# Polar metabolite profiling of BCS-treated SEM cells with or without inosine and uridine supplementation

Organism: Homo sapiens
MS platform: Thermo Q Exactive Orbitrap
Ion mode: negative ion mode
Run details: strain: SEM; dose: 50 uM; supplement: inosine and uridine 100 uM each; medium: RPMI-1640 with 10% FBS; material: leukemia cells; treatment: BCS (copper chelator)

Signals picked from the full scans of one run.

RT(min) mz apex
14.00 375.038 2.9e5
14.00 391.032 2.5e5
14.00 373.039 1.9e5
14.00 570.998 1.7e5
14.00 253.002 1.1e5
14.00 368.055 8.7e4
14.00 374.042 8.2e4
14.00 156.079 6.3e4
14.00 265.020 5.5e4
14.00 174.103 4.0e4
14.00 182.110 3.8e4
14.00 365.994 3.8e4
14.00 166.052 3.8e4
14.00 394.999 3.5e4
14.00 220.147 3.5e4
14.00 185.156 3.4e4
14.00 121.001 3.3e4
14.00 193.025 2.7e4
14.02 131.084 6.0e5
14.02 369.198 6.2e4
14.02 187.072 3.0e4
14.02 169.989 2.9e4
14.02 111.030 2.4e4
14.02 253.077 2.0e4
14.04 175.087 8.9e4
14.04 197.008 7.2e4
14.04 363.037 6.9e4
14.04 330.980 4.0e4
14.04 311.880 3.6e4
14.04 309.046 3.6e4
14.04 371.118 3.5e4
14.04 393.048 3.5e4
14.04 256.940 3.1e4
14.04 268.046 3.1e4
14.04 234.992 2.6e4
14.04 237.004 2.2e4
14.04 395.175 2.1e4
14.04 139.053 2.0e4
14.06 351.057 5.2e5
14.06 87.009 5.1e5
